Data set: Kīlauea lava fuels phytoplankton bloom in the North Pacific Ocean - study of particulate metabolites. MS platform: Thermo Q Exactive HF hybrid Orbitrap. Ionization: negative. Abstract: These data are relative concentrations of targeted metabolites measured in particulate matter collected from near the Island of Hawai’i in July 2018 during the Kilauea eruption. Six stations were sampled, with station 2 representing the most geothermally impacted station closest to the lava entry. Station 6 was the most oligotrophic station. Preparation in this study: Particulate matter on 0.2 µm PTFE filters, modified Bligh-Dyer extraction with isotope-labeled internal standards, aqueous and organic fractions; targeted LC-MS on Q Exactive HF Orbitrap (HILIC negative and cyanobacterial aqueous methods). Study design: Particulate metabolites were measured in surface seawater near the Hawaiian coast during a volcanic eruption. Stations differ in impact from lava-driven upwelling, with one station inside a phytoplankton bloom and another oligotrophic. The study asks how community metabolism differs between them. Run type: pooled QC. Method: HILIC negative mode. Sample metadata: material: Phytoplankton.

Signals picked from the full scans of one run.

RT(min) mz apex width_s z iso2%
17.08 136.9786 6.3e4 5 - -
17.08 172.9574 6.2e4 8 - -
17.11 125.8991 2.4e5 38 - -
17.11 227.0574 6.1e4 10 - -
17.12 560.8765 1.1e5 15 - -
17.12 60.9739 1.1e5 33 - -
17.12 87.0076 7.2e4 25 - -
17.12 157.9971 5.2e4 7 - -
17.14 208.9496 1.6e5 14 - -
17.15 60.9780 8.2e4 9 - -
17.17 227.7032 1.5e5 11 - -
17.18 60.8693 3.0e5 5 - -
17.18 164.9388 6.4e4 12 - -
17.18 256.2368 5.4e4 8 - -
17.20 192.9720 2.8e5 196 - -
17.20 61.0096 1.1e5 6 - -
17.20 264.9431 1.0e5 17 - -
17.21 91.0210 2.0e5 85 - -
17.21 115.0391 1.1e5 40 - -
17.21 228.0701 7.6e4 9 - -
17.21 228.9273 6.8e4 9 - -
17.23 311.3984 7.3e4 9 - -
17.24 227.7060 1.4e5 77 - -
17.26 143.9148 1.8e5 15 - -
17.26 98.0236 8.9e4 22 - -
17.28 118.9259 2.3e5 13 - -
17.28 195.9055 2.1e5 10 - -
17.28 61.0046 1.1e5 12 - -
17.28 100.9249 7.1e4 6 - -
17.28 250.9631 6.2e4 7 - -
17.29 109.0397 3.0e5 5 - -
17.29 132.0557 1.4e5 6 - -
17.29 209.0089 1.3e5 7 - -
17.29 121.0510 1.0e5 8 - -
17.29 87.0076 7.6e4 10 - -
17.31 134.8938 1.5e5 17 - -
17.31 61.0359 1.3e5 6 - -
17.31 316.8907 1.2e5 15 - -
17.31 171.1385 7.1e4 22 - -
17.32 61.0272 2.1e5 19 - -
